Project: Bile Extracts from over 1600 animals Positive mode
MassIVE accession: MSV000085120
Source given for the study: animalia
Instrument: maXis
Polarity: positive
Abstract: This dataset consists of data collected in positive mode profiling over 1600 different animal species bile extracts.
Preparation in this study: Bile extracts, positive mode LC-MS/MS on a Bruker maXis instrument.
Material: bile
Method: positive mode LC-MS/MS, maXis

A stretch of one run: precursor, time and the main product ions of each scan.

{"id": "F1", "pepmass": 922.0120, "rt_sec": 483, "mass_to_charge": [176.064, 184.038, 184.071, 185.079, 204.082, 229.045, 329.240, 333.133, 337.282, 341.308, 796.552, 797.549, 862.489, 922.022], "h": [6, 5, 28, 6, 7, 5, 20, 6, 5, 6, 6, 7, 6, 100]}

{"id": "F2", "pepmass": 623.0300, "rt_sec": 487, "mass_to_charge": [247.926, 331.951, 351.962, 393.973, 413.975, 415.970, 455.981, 457.981, 475.995, 477.987, 540.008, 541.003, 558.020, 623.026], "h": [10, 17, 11, 30, 23, 19, 27, 10, 29, 43, 100, 14, 58, 85]}

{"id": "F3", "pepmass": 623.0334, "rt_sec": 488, "mass_to_charge": [331.953, 333.948, 351.966, 393.970, 413.970, 415.965, 455.987, 457.979, 475.991, 477.994, 540.006, 540.991, 558.018, 623.027], "h": [17, 5, 7, 24, 14, 17, 15, 7, 22, 42, 100, 10, 31, 76]}

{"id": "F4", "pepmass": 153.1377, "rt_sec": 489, "mass_to_charge": [96.082, 98.082, 111.092, 122.100, 125.106, 151.122, 153.140], "h": [10, 10, 4, 5, 7, 6, 100]}

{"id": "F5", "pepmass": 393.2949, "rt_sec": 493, "mass_to_charge": [119.087, 138.126, 149.010, 149.025, 184.071, 189.143, 213.166, 234.176, 265.260, 281.166, 391.237, 393.292], "h": [5, 5, 5, 6, 20, 5, 5, 5, 6, 6, 6, 100]}

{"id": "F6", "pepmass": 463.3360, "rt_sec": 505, "mass_to_charge": [184.125, 190.923, 460.398, 461.319, 461.361, 461.419, 463.339], "h": [4, 4, 5, 12, 11, 7, 100]}

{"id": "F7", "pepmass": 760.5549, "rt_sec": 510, "mass_to_charge": [184.073, 185.078, 317.247, 601.516, 602.523], "h": [100, 6, 5, 28, 12]}

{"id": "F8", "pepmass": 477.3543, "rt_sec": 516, "mass_to_charge": [134.999, 158.960, 188.127, 271.163, 281.102, 301.141, 308.263, 391.314, 444.344, 445.295, 474.392, 475.286, 475.373, 475.425], "h": [35, 35, 33, 29, 27, 45, 29, 31, 35, 34, 33, 31, 100, 48]}

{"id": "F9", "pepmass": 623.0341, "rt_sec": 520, "mass_to_charge": [331.954, 351.960, 393.964, 395.966, 413.970, 415.978, 455.985, 475.995, 477.991, 540.006, 541.014, 558.021, 621.426, 623.034], "h": [18, 11, 23, 9, 18, 13, 22, 22, 27, 100, 13, 24, 10, 80]}

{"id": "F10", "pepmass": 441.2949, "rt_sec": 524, "mass_to_charge": [123.086, 184.173, 234.183, 315.166, 361.317, 367.155, 439.365, 441.295], "h": [5, 5, 5, 5, 6, 5, 10, 100]}

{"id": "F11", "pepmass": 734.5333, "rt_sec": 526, "mass_to_charge": [184.074, 200.952, 206.892, 208.900, 226.956, 258.914, 454.225, 454.288, 455.289, 456.285, 471.340, 507.372, 731.528, 734.528], "h": [100, 21, 9, 9, 8, 10, 20, 100, 26, 8, 10, 9, 14, 79]}

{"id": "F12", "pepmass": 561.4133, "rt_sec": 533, "mass_to_charge": [158.963, 218.926, 242.965, 249.092, 249.191, 267.262, 275.112, 429.333, 443.315, 461.368, 491.384, 559.411, 559.494, 561.410], "h": [5, 3, 3, 3, 3, 3, 4, 5, 3, 3, 3, 11, 3, 100]}

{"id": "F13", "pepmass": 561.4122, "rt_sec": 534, "mass_to_charge": [139.037, 158.956, 176.066, 195.096, 216.927, 218.917, 249.114, 275.122, 429.328, 491.383, 505.285, 559.398, 559.520, 561.412], "h": [5, 4, 7, 8, 6, 7, 6, 7, 11, 4, 4, 10, 4, 100]}

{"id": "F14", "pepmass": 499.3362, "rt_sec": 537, "mass_to_charge": [108.089, 153.130, 158.960, 216.109, 218.195, 226.950, 243.113, 401.342, 429.328, 430.326, 456.354, 497.295, 499.340], "h": [5, 5, 13, 5, 5, 8, 7, 5, 10, 6, 4, 5, 100]}

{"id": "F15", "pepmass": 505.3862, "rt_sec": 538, "mass_to_charge": [141.089, 167.180, 250.134, 333.319, 376.303, 391.313, 463.322, 465.358, 471.238, 502.365, 502.431, 503.346, 503.413, 505.388], "h": [5, 6, 7, 8, 5, 7, 7, 6, 5, 5, 15, 12, 37, 100]}

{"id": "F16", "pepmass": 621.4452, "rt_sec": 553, "mass_to_charge": [226.953, 331.954, 393.964, 413.975, 415.976, 455.980, 475.995, 476.992, 477.985, 540.007, 558.026, 619.411, 619.481, 621.444], "h": [21, 22, 33, 24, 20, 16, 31, 13, 31, 100, 34, 22, 21, 66]}

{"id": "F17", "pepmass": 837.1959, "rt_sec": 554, "mass_to_charge": [167.054, 184.070, 200.956, 216.926, 225.046, 226.954, 239.094, 240.089, 299.060, 355.060, 356.073, 357.072, 359.029, 837.201], "h": [23, 21, 16, 27, 14, 43, 29, 16, 34, 24, 16, 24, 12, 100]}

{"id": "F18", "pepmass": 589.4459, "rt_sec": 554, "mass_to_charge": [165.046, 190.926, 200.954, 218.924, 275.135, 276.122, 305.222, 333.204, 334.195, 461.361, 521.387, 531.407, 587.430, 589.441], "h": [8, 9, 14, 8, 8, 7, 7, 20, 6, 7, 7, 6, 32, 100]}

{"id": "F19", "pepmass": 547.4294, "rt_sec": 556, "mass_to_charge": [158.972, 195.058, 204.954, 216.914, 226.946, 251.089, 251.231, 433.356, 487.393, 505.395, 517.360, 545.310, 545.454, 547.432], "h": [6, 5, 5, 6, 7, 6, 5, 7, 7, 6, 7, 6, 36, 100]}

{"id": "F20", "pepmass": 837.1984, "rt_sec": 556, "mass_to_charge": [167.058, 184.073, 225.037, 239.093, 240.096, 299.055, 300.058, 301.063, 355.035, 355.073, 356.067, 357.066, 360.019, 837.196], "h": [8, 11, 10, 12, 8, 15, 6, 6, 5, 14, 11, 10, 6, 100]}

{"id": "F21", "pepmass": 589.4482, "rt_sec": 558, "mass_to_charge": [135.000, 158.969, 181.083, 200.956, 260.944, 331.231, 333.190, 333.211, 489.383, 586.461, 587.392, 587.442, 587.488, 589.447], "h": [15, 11, 7, 9, 15, 7, 8, 10, 9, 8, 11, 20, 20, 100]}

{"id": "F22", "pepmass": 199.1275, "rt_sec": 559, "mass_to_charge": [117.057, 143.072, 153.049, 153.091, 155.025, 169.033, 169.074, 181.112, 182.112], "h": [5, 5, 17, 8, 7, 7, 24, 100, 17]}

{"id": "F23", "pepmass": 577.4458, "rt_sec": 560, "mass_to_charge": [134.996, 158.958, 195.100, 196.096, 200.956, 225.939, 226.938, 279.185, 385.312, 503.407, 574.440, 575.385, 575.457, 577.446], "h": [8, 11, 7, 7, 18, 7, 8, 9, 7, 8, 10, 19, 50, 100]}

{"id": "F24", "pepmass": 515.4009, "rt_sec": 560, "mass_to_charge": [134.997, 176.061, 224.165, 226.946, 264.018, 457.255, 457.367, 458.359, 483.286, 483.380, 484.387, 512.385, 513.349, 515.400], "h": [8, 11, 7, 7, 6, 6, 35, 13, 14, 54, 26, 7, 6, 100]}

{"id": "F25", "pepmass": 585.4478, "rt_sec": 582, "mass_to_charge": [177.054, 190.923, 200.951, 216.915, 226.951, 233.099, 241.074, 243.939, 260.944, 529.392, 530.404, 558.006, 583.477, 585.451], "h": [3, 3, 8, 3, 3, 3, 2, 3, 2, 12, 3, 3, 5, 100]}

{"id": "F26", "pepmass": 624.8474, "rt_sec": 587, "mass_to_charge": [158.965, 216.921, 218.921, 226.923, 226.952, 351.965, 393.970, 413.980, 477.972, 540.011, 541.004, 621.972, 622.029, 623.032], "h": [12, 41, 8, 6, 31, 5, 8, 7, 7, 15, 6, 28, 100, 18]}

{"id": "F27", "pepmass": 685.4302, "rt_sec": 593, "mass_to_charge": [685.431], "h": [100]}

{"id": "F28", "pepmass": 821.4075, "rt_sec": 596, "mass_to_charge": [157.084, 158.089, 158.151, 158.958, 216.925, 226.950, 344.855, 641.517, 685.303, 685.431, 686.316, 686.433, 687.439, 765.481], "h": [11, 5, 8, 7, 24, 15, 5, 10, 11, 100, 5, 44, 13, 5]}

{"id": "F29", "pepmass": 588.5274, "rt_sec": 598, "mass_to_charge": [191.030, 195.060, 200.948, 208.886, 219.054, 243.087, 249.082, 287.116, 315.019, 317.182, 342.872, 545.382, 585.413, 588.523], "h": [8, 5, 6, 5, 6, 5, 5, 5, 5, 5, 6, 6, 6, 100]}

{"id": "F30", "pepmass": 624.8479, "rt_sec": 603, "mass_to_charge": [158.965, 216.922, 218.917, 226.953, 352.899, 393.976, 477.934, 478.003, 540.009, 557.975, 558.028, 621.502, 622.031, 623.029], "h": [28, 33, 11, 43, 9, 10, 7, 11, 17, 7, 15, 6, 100, 24]}

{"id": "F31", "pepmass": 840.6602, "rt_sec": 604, "mass_to_charge": [158.964, 216.892, 216.923, 226.952, 294.946, 301.158, 362.921, 430.892, 430.923, 563.508, 840.656], "h": [15, 5, 17, 100, 13, 5, 24, 9, 11, 4, 43]}

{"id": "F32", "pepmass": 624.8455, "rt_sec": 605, "mass_to_charge": [158.965, 216.921, 226.948, 352.945, 373.961, 455.993, 475.989, 477.990, 540.009, 622.033, 623.035], "h": [23, 26, 27, 5, 5, 6, 5, 7, 14, 100, 19]}

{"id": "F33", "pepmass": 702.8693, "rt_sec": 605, "mass_to_charge": [158.963, 175.031, 216.916, 225.110, 226.950, 227.960, 308.226, 317.198, 362.898, 362.935, 417.274, 418.252, 501.437, 569.446], "h": [24, 7, 8, 5, 100, 12, 5, 5, 5, 7, 6, 6, 5, 6]}

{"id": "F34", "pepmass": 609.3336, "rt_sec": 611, "mass_to_charge": [135.003, 185.111, 200.950, 226.955, 255.241, 270.987, 282.131, 283.255, 283.317, 536.357, 607.319, 607.457, 607.500, 609.342], "h": [15, 5, 42, 8, 5, 10, 5, 21, 6, 5, 7, 5, 10, 100]}

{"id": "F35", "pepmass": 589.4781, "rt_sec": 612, "mass_to_charge": [174.955, 200.959, 217.101, 218.919, 226.953, 249.142, 250.144, 409.117, 586.485, 587.410, 587.521, 589.479], "h": [4, 7, 5, 7, 7, 100, 16, 5, 10, 5, 22, 20]}

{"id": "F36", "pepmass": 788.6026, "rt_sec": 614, "mass_to_charge": [158.962, 177.044, 200.943, 216.926, 226.951, 284.904, 418.240, 720.245, 720.512, 720.607, 721.527, 721.621, 722.618, 785.681], "h": [11, 7, 8, 10, 23, 6, 25, 5, 15, 100, 6, 47, 12, 5]}

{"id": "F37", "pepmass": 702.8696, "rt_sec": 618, "mass_to_charge": [158.962, 175.040, 216.922, 226.952, 227.952, 294.936, 319.216, 362.926, 700.551], "h": [33, 5, 4, 100, 5, 6, 4, 11, 6]}

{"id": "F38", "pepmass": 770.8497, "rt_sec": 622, "mass_to_charge": [158.965, 183.058, 226.951, 294.933, 362.925, 377.258, 430.913, 705.536], "h": [16, 5, 100, 7, 13, 4, 9, 4]}

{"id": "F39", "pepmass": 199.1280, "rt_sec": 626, "mass_to_charge": [123.036, 137.051, 138.063, 148.978, 153.044, 156.168, 169.020, 169.046, 169.080, 170.083, 181.117, 182.082, 182.117, 183.121], "h": [7, 5, 8, 5, 4, 6, 7, 8, 27, 6, 100, 7, 20, 6]}

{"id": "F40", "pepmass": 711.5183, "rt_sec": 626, "mass_to_charge": [198.078, 226.952, 643.418, 643.527, 644.542, 645.533, 708.557, 709.600], "h": [5, 11, 7, 100, 27, 12, 5, 4]}

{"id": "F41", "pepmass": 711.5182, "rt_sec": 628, "mass_to_charge": [134.999, 158.962, 166.049, 198.080, 216.925, 325.208, 397.375, 643.414, 643.525, 644.533, 645.400, 645.506, 708.583, 709.566], "h": [5, 6, 5, 4, 7, 5, 7, 9, 100, 44, 5, 15, 6, 5]}

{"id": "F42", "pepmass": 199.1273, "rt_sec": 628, "mass_to_charge": [95.061, 123.039, 124.046, 139.034, 153.046, 153.087, 156.162, 166.085, 169.080, 171.064, 173.044, 181.116, 182.117, 183.111], "h": [5, 8, 5, 6, 8, 9, 6, 6, 16, 7, 8, 100, 33, 10]}

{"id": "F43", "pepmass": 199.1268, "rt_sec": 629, "mass_to_charge": [95.066, 140.041, 153.051, 157.109, 159.098, 169.043, 169.079, 170.077, 181.114, 182.117, 184.119], "h": [7, 5, 8, 5, 6, 20, 43, 16, 100, 27, 5]}

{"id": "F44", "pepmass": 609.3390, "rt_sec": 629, "mass_to_charge": [135.000, 200.948, 209.078, 213.006, 270.977, 283.256, 284.247, 325.182, 329.249, 336.927, 607.290, 607.341, 607.466, 609.339], "h": [12, 20, 39, 4, 12, 19, 5, 7, 6, 5, 6, 9, 27, 100]}

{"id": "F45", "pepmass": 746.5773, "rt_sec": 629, "mass_to_charge": [134.997, 200.948, 216.917, 218.920, 226.951, 270.981, 336.933, 362.922, 678.600, 679.496, 679.610, 680.587, 743.622], "h": [9, 10, 4, 6, 24, 13, 5, 4, 100, 7, 37, 15, 5]}

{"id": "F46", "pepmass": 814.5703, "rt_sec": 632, "mass_to_charge": [200.952, 226.948, 264.270, 270.977, 335.214, 678.454, 678.597, 679.455, 679.588, 680.592], "h": [4, 19, 4, 7, 4, 4, 100, 4, 42, 14]}

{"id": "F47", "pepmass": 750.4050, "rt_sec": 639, "mass_to_charge": [709.377, 710.270, 710.381, 711.245, 711.381, 712.373], "h": [100, 6, 48, 5, 58, 11]}

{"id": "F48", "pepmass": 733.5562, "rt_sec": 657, "mass_to_charge": [135.001, 183.058, 209.119, 226.953, 233.075, 268.965, 477.340, 478.308, 662.478, 662.605, 663.612, 664.613, 665.601, 733.557], "h": [11, 22, 6, 13, 6, 7, 7, 6, 8, 100, 69, 28, 6, 39]}

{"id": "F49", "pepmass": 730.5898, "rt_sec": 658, "mass_to_charge": [183.056, 226.947, 477.312, 660.607, 661.591, 662.439, 662.603, 663.601, 664.607, 686.436, 727.460, 728.430, 728.480, 730.600], "h": [8, 8, 6, 10, 10, 5, 100, 40, 6, 6, 12, 5, 8, 6]}

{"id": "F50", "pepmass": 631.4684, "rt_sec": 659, "mass_to_charge": [158.965, 226.953, 233.074, 234.077, 629.558, 631.465], "h": [20, 49, 100, 14, 6, 52]}

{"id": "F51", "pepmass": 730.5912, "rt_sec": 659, "mass_to_charge": [135.001, 660.570, 661.597, 662.469, 662.603, 663.366, 663.607, 664.611, 687.457, 727.418, 727.473, 727.572, 728.447, 730.600], "h": [4, 7, 9, 6, 100, 5, 53, 11, 5, 5, 11, 5, 7, 5]}

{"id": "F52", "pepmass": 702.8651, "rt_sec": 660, "mass_to_charge": [158.964, 226.950, 228.945, 233.073, 294.936, 362.931, 631.468, 632.463, 633.469], "h": [23, 100, 4, 10, 4, 5, 14, 12, 6]}

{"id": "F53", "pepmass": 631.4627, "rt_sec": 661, "mass_to_charge": [107.085, 158.964, 176.075, 222.972, 226.954, 233.074, 234.077, 241.068, 289.181, 341.166, 494.273, 629.499, 629.554, 631.471], "h": [5, 41, 5, 4, 91, 100, 11, 4, 5, 4, 4, 7, 14, 49]}

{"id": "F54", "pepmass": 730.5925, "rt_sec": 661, "mass_to_charge": [226.949, 660.555, 660.598, 661.573, 661.619, 662.331, 662.493, 662.603, 663.544, 663.613, 686.445, 727.486, 728.446, 728.497], "h": [12, 14, 14, 10, 6, 6, 11, 100, 6, 48, 8, 20, 8, 12]}

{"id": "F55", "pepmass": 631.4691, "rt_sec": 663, "mass_to_charge": [158.964, 177.046, 226.951, 233.053, 233.072, 294.929, 362.925, 629.561, 631.468], "h": [35, 8, 100, 11, 10, 10, 6, 10, 13]}

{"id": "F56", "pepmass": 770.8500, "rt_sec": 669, "mass_to_charge": [158.963, 226.951, 227.952, 294.941, 362.886, 362.921, 430.893], "h": [20, 100, 4, 7, 6, 11, 5]}

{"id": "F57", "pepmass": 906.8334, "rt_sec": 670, "mass_to_charge": [158.963, 226.951, 294.920, 294.939, 362.926, 363.933, 430.905, 498.906], "h": [11, 100, 4, 5, 28, 4, 23, 6]}

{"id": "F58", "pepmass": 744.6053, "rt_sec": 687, "mass_to_charge": [200.952, 226.953, 268.948, 270.973, 336.923, 377.009, 674.611, 675.610, 676.494, 676.544, 676.610, 677.556, 677.626, 678.627], "h": [9, 27, 7, 12, 13, 6, 13, 6, 8, 23, 100, 15, 35, 20]}

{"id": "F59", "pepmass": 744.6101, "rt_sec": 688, "mass_to_charge": [158.961, 200.954, 226.951, 270.923, 270.978, 294.937, 335.202, 362.934, 674.611, 676.461, 676.620, 677.516, 677.627, 678.622], "h": [9, 6, 27, 6, 22, 7, 6, 5, 6, 11, 100, 7, 44, 18]}

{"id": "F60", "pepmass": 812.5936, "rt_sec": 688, "mass_to_charge": [120.970, 135.002, 173.081, 226.943, 227.961, 268.961, 270.976, 336.918, 661.480, 676.487, 676.620, 677.507, 677.629, 678.614], "h": [5, 5, 4, 30, 5, 10, 28, 5, 7, 9, 100, 6, 35, 14]}

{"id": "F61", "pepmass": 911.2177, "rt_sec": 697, "mass_to_charge": [167.056, 225.044, 226.952, 239.093, 241.089, 299.060, 355.070, 356.064, 357.065, 359.026, 360.030, 429.088, 431.080, 911.220], "h": [20, 24, 33, 25, 19, 22, 33, 23, 20, 19, 16, 17, 16, 100]}

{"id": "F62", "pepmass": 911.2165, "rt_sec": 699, "mass_to_charge": [167.055, 225.043, 226.953, 239.096, 299.060, 300.062, 355.067, 356.068, 357.070, 359.030, 429.084, 430.091, 431.087, 911.214], "h": [15, 19, 28, 29, 22, 15, 35, 18, 17, 23, 20, 17, 18, 100]}

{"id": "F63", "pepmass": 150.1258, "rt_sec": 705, "mass_to_charge": [96.078, 98.085, 107.076, 108.076, 122.098, 123.082, 150.123], "h": [62, 20, 36, 27, 48, 22, 100]}

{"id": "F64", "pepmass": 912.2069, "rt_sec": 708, "mass_to_charge": [158.965, 226.951, 239.091, 241.086, 286.022, 298.032, 300.064, 356.077, 357.060, 359.040, 430.904, 432.090, 489.043, 912.217], "h": [26, 69, 19, 18, 17, 15, 14, 18, 16, 15, 20, 20, 15, 100]}

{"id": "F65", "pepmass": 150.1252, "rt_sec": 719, "mass_to_charge": [96.081, 106.062, 107.050, 107.074, 108.083, 111.089, 122.096, 123.966, 125.104, 135.102, 148.090, 150.125], "h": [41, 17, 16, 100, 24, 29, 100, 15, 18, 32, 17, 25]}

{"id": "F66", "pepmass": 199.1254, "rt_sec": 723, "mass_to_charge": [153.044, 155.029, 169.032, 169.082, 181.114, 182.117, 183.115], "h": [7, 4, 5, 13, 100, 12, 7]}

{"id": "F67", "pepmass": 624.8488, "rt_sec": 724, "mass_to_charge": [158.965, 200.952, 216.923, 226.949, 245.937, 270.994, 331.948, 393.946, 477.988, 539.955, 540.005, 621.953, 622.030, 623.031], "h": [29, 6, 31, 33, 6, 5, 6, 6, 10, 5, 18, 14, 100, 25]}

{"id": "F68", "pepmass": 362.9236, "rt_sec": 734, "mass_to_charge": [134.059, 139.071, 153.147, 158.930, 158.962, 167.986, 168.140, 204.155, 226.951, 244.060, 298.081, 300.111, 361.119, 361.369], "h": [5, 4, 5, 11, 100, 9, 5, 4, 27, 5, 6, 5, 9, 7]}

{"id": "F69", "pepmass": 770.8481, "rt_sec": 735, "mass_to_charge": [158.962, 184.072, 226.950, 227.955, 294.938, 362.921, 430.904], "h": [10, 4, 100, 4, 4, 16, 8]}

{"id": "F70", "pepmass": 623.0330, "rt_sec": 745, "mass_to_charge": [289.940, 331.954, 351.962, 393.972, 413.981, 415.973, 455.985, 457.984, 475.992, 477.986, 540.004, 541.009, 558.017, 623.032], "h": [10, 18, 11, 27, 18, 19, 33, 13, 20, 46, 100, 15, 32, 85]}

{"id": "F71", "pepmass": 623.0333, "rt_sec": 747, "mass_to_charge": [289.944, 331.954, 351.958, 393.970, 413.971, 415.970, 455.988, 457.983, 475.996, 477.991, 540.006, 541.009, 558.019, 623.032], "h": [8, 12, 9, 24, 16, 19, 28, 8, 26, 42, 100, 17, 38, 95]}

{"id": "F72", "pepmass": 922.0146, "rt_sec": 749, "mass_to_charge": [216.925, 225.899, 296.906, 301.140, 302.111, 302.138, 565.649, 622.017, 705.941, 790.003, 798.353, 922.010], "h": [3, 3, 3, 22, 3, 5, 3, 3, 4, 6, 3, 100]}

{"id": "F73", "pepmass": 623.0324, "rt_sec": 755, "mass_to_charge": [289.942, 331.954, 351.961, 393.970, 413.977, 415.974, 455.985, 457.980, 475.994, 477.987, 540.006, 541.008, 558.019, 623.032], "h": [8, 11, 9, 22, 17, 15, 19, 6, 22, 37, 100, 12, 33, 91]}

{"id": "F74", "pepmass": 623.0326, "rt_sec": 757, "mass_to_charge": [289.944, 331.954, 351.961, 393.971, 413.977, 415.972, 455.992, 457.985, 475.995, 477.988, 540.008, 541.009, 558.018, 623.033], "h": [8, 11, 9, 23, 12, 15, 19, 7, 22, 39, 100, 12, 30, 94]}

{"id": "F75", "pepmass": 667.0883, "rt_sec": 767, "mass_to_charge": [540.008, 622.030, 623.033], "h": [10, 100, 17]}

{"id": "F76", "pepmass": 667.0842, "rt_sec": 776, "mass_to_charge": [477.982, 540.004, 622.030, 623.031], "h": [4, 10, 100, 14]}

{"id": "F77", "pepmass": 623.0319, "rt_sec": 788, "mass_to_charge": [289.945, 331.954, 351.961, 393.970, 413.974, 415.973, 455.988, 457.984, 475.994, 477.989, 540.006, 541.011, 558.018, 623.033], "h": [7, 13, 9, 24, 13, 14, 20, 7, 24, 41, 100, 13, 30, 93]}

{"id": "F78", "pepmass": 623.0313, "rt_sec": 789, "mass_to_charge": [289.944, 331.954, 351.959, 393.971, 413.976, 415.971, 455.989, 457.982, 475.995, 477.988, 540.006, 541.007, 558.016, 623.032], "h": [7, 13, 10, 20, 15, 14, 19, 7, 24, 35, 100, 10, 31, 90]}

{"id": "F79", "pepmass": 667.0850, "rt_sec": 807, "mass_to_charge": [540.005, 621.927, 622.032, 623.034], "h": [11, 9, 100, 19]}

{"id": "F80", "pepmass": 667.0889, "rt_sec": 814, "mass_to_charge": [475.990, 540.006, 558.019, 622.026, 623.030], "h": [4, 10, 6, 100, 18]}

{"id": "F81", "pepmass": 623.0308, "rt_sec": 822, "mass_to_charge": [289.942, 331.955, 351.959, 393.970, 413.976, 415.972, 455.989, 457.983, 475.992, 477.989, 540.006, 541.008, 558.017, 623.031], "h": [9, 13, 11, 24, 16, 16, 22, 7, 26, 41, 100, 14, 37, 93]}

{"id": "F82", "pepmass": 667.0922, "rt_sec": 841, "mass_to_charge": [456.995, 540.009, 621.906, 622.032, 623.025], "h": [4, 11, 9, 100, 21]}
